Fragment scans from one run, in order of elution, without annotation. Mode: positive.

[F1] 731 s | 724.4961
major: 685.4400; 686.4418; 724.4951 | minor: 137.0543; 209.0769; 218.9238; 226.9496; 449.2529; 687.4363; 709.7355; 721.4563

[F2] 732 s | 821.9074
major: 821.9066 | minor: 115.1123; 214.1534; 226.9497; 231.1928; 313.2030; 379.2570; 408.2754; 819.0479; 819.5444; 820.0546

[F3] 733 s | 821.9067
major: 821.9065 | minor: 123.0411; 173.1520; 226.9503; 379.2522; 809.5345; 818.5677; 819.0226; 819.4650; 820.0753; 820.2518; 820.3516

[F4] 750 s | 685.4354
major: 685.4365 | minor: 123.0411; 181.0817; 209.0793; 211.0923; 226.9507; 237.1097; 253.1056; 311.1387; 425.2067; 619.4104; 683.3210; 683.4379; 683.6252

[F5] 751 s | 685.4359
major: 685.4343 | moderate: 226.9520 | minor: 123.0418; 137.0590; 163.0730; 180.0777; 181.0841; 193.0839; 197.0768; 223.0971; 295.1551; 323.1491; 683.3754; 683.4373

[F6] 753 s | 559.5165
major: 559.5175 | minor: 123.0409; 158.9597; 175.0329; 181.0827; 193.0849; 195.1003; 197.0758; 223.0908; 255.1160; 295.1476; 557.3717; 557.4252; 557.4929

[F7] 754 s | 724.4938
major: 685.4326; 686.4422; 724.4952 | moderate: 687.4417 | minor: 123.0414; 181.0857; 197.0834; 217.1048; 223.0916; 226.9511; 239.0970; 267.1224; 309.1258; 439.2219

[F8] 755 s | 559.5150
major: 559.5154 | minor: 123.0391; 147.0045; 162.9983; 175.0336; 181.0812; 217.0785; 226.9484; 267.1175; 335.1806; 557.2870; 557.4091; 557.4481; 557.4891

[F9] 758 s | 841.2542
major: 841.2541 | minor: 115.1119; 123.0407; 181.0809; 214.1522; 243.1755; 351.1749; 821.5712; 821.9109; 822.2457; 822.5890; 822.9017; 838.6098; 839.3802

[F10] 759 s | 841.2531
major: 841.2542 | minor: 173.1533; 214.1518; 226.9504; 243.9427; 387.2735; 821.5717; 821.9047; 822.2449; 822.5756; 822.9107; 835.9440; 839.5964; 839.7258

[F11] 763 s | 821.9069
major: 821.9055 | minor: 123.0434; 158.9607; 173.1555; 226.9509; 351.1720; 403.1881; 818.3380; 819.5615; 819.7948

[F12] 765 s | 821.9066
major: 821.9058 | minor: 223.0913; 226.9610; 233.1763; 365.1960; 375.2469; 818.9344; 819.0549; 819.3055; 819.5497; 819.8014; 819.9265; 820.0521; 820.3780

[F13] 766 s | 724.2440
major: 685.4330; 724.2461 | moderate: 686.4435 | minor: 90.9763; 137.0561; 181.0805; 226.9479; 235.1328; 243.9347; 295.1534; 337.1635; 487.3263; 721.4651; 722.4747

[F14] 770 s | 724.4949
major: 685.4326; 724.4938 | moderate: 686.4404 | minor: 181.0853; 191.0651; 223.0917; 226.9516; 253.1032; 267.1144; 281.0986; 295.1520; 687.4335; 721.4617; 721.5132

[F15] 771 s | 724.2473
major: 685.4353; 724.2459 | moderate: 686.4384; 721.4886 | minor: 123.0408; 158.9637; 165.0505; 197.0773; 237.1116; 279.1495; 329.1581; 415.1945; 687.4390; 721.6130

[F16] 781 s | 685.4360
major: 685.4362 | moderate: 226.9481; 683.4400 | minor: 123.0415; 137.0565; 147.0016; 159.0365; 193.0862; 255.1197; 309.1626; 311.1590; 313.1660; 683.2988; 683.6335

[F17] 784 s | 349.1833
major: 349.1830 | moderate: 347.1709 | minor: 123.0398; 237.1053; 291.1229; 291.1571; 293.1348; 293.1760

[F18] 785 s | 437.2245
major: 123.0384; 435.2239 | moderate: 107.9671; 163.0716; 203.1030; 209.0731; 221.1155; 251.1237; 279.1535; 377.2245; 377.2777

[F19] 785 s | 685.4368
major: 685.4358 | moderate: 158.9632; 255.1202; 683.4434 | minor: 123.0396; 197.0804; 207.1034; 209.0779; 216.9227; 221.1134; 226.9530; 237.1122; 243.9426; 683.3604

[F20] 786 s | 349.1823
major: 349.1829 | moderate: 347.1660 | minor: 80.9484; 163.0719; 219.0592; 233.1137; 237.1114; 293.1375

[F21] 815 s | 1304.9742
major: 701.9583 | moderate: 644.0073; 683.9470; 685.9531; 703.9604; 711.9543; 713.9576; 1304.9769 | minor: 622.0336; 702.9685; 712.9593

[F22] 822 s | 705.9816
major: 644.0093 | moderate: 602.0186; 705.9793 | minor: 603.0265; 622.0303; 645.0242; 646.0144; 685.9749

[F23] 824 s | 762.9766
major: 140.0668; 695.9775; 739.9642 | moderate: 540.0009; 602.0264; 677.9726; 678.9688; 721.9485 | minor: 696.9803; 705.9820; 722.9412; 740.9738

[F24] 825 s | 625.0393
major: 622.0289 | moderate: 540.0057; 623.0319 | minor: 331.9532; 393.9699; 413.9768; 415.9727; 455.9879; 475.9937; 477.9893; 541.0094; 558.0168

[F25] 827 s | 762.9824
major: 140.0679; 695.9744; 739.9643 | moderate: 540.0045; 602.0216; 677.9600; 705.9851; 721.9523 | minor: 622.0336; 678.9631; 693.9688

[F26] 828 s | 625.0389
major: 622.0288 | moderate: 540.0057; 623.0318 | minor: 331.9539; 393.9701; 413.9776; 415.9716; 455.9875; 475.9935; 477.9895; 541.0074; 558.0165

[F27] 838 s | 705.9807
major: 644.0098 | moderate: 602.0229; 645.0081; 705.9791 | minor: 84.9603; 540.0124; 582.0237; 622.0269; 685.9589

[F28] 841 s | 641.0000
major: 602.0178 | moderate: 455.9785; 603.0230; 604.0186

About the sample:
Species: Homo sapiens
Acquired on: maXis
Preparation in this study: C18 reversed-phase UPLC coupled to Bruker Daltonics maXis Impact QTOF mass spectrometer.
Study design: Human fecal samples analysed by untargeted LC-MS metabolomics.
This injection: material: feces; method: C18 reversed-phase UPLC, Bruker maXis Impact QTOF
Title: ONR - Human- QTOF
